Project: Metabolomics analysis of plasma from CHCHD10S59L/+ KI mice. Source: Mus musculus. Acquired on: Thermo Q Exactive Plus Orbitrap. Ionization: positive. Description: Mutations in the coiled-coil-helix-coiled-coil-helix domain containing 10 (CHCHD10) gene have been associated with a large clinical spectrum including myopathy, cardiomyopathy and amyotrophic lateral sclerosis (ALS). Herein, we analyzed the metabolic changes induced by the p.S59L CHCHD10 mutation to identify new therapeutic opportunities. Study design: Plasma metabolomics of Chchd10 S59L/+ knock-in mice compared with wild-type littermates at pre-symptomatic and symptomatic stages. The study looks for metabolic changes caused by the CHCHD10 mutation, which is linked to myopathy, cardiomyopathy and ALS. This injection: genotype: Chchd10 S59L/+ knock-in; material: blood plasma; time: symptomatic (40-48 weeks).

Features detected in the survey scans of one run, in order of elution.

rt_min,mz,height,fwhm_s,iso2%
1.65,333.149,4.3e5,4,-
1.65,375.179,3.9e5,7,-
1.65,185.165,3.8e5,8,-
1.65,227.212,3.8e5,6,-
1.65,170.082,3.0e5,7,-
1.65,299.197,3.0e5,7,-
1.66,469.384,4.1e5,6,-
1.66,528.366,3.9e5,6,-
1.66,219.077,3.3e5,5,-
1.66,436.282,3.1e5,8,-
1.66,341.208,2.9e5,7,-
1.66,515.316,2.9e5,12,-
1.66,136.084,2.9e5,6,-
1.66,239.103,2.7e5,4,-
1.66,255.044,7.3e5,6,-
1.66,157.134,3.7e5,5,-
1.66,279.138,3.6e5,6,-
1.66,319.201,3.2e5,18,-
1.66,548.371,3.2e5,4,-
1.67,151.116,8.7e5,25,-
1.67,315.229,4.6e5,7,-
1.67,157.076,4.4e5,6,-
1.67,258.134,3.4e5,4,-
1.67,222.113,3.1e5,10,-
1.67,136.076,3.0e5,14,-
1.67,130.066,5.1e5,7,-
1.67,245.077,3.4e5,4,-
1.67,185.137,3.3e5,6,-
1.67,198.113,2.6e5,10,-
1.67,158.060,8.4e5,6,-
1.67,287.161,6.8e5,5,-
1.67,175.076,6.1e5,4,-
1.67,192.102,3.2e5,4,-
1.67,257.060,3.0e5,5,-
1.67,147.092,2.7e5,15,-
1.68,144.066,1.6e6,25,-
1.68,215.176,8.1e5,5,-
1.68,436.162,7.6e5,6,-
1.68,132.045,7.5e5,6,-
1.68,193.086,4.8e5,5,-
1.68,206.118,3.5e5,8,-
1.68,257.095,3.0e5,9,-
1.68,510.355,2.8e5,8,-
1.68,124.053,1.5e6,5,-
1.68,351.192,4.4e5,5,-
1.69,247.108,9.2e5,6,-
1.69,223.145,7.4e5,5,-
1.69,80.050,6.7e5,5,-
1.69,147.081,6.0e5,4,-
1.69,147.056,5.9e5,11,-
1.69,225.160,5.6e5,10,-
1.69,211.097,4.6e5,4,-
1.69,79.042,3.2e5,4,-
1.69,644.496,2.6e5,5,-
1.69,440.349,2.6e5,5,-
1.69,204.124,7.8e5,5,-
1.69,250.094,7.1e5,5,-
1.69,162.055,7.1e5,6,-
1.69,149.096,6.8e5,4,-
1.69,165.091,4.7e5,6,-
1.69,244.155,4.6e5,5,-
1.69,229.127,3.5e5,4,-
1.69,215.140,3.0e5,6,-
1.69,225.124,2.7e5,5,-
1.69,353.208,2.6e5,12,-
1.70,151.006,8.4e5,5,-
1.70,199.144,4.3e5,8,-
1.70,252.160,4.2e5,5,-
1.70,96.045,3.8e5,6,-
1.70,137.046,3.6e5,5,-
1.70,119.061,2.9e5,4,-
1.70,188.074,1.4e6,5,-
1.70,132.066,4.5e5,105,-
1.70,76.040,4.2e5,3,-
1.70,136.062,3.2e5,5,-
1.70,140.107,3.1e5,12,-
1.71,182.118,3.3e5,12,-
1.71,114.055,5.4e5,8,-
1.71,102.056,4.6e5,8,-
1.72,311.104,2.9e5,5,-
1.72,116.046,1.9e6,2,-
1.72,298.098,1.3e6,5,-
1.73,123.081,1.1e6,5,-
1.73,151.076,9.8e5,4,-
1.73,218.139,5.2e5,6,-
1.73,468.345,4.6e5,4,-
1.73,480.345,3.0e5,13,-
1.74,138.092,4.7e5,6,-
1.74,168.102,9.3e5,5,-
1.75,259.108,8.8e5,4,-
1.75,150.128,5.1e5,17,-
1.76,199.181,7.5e5,7,-
1.76,153.041,3.4e5,5,-
1.76,242.187,3.3e5,5,-
1.76,187.145,1.5e6,5,-
1.76,187.116,3.3e5,7,-
1.77,760.519,3.3e5,11,-
1.77,263.122,2.9e5,6,-
1.77,745.500,2.9e5,6,-
1.78,151.097,1.2e6,5,-
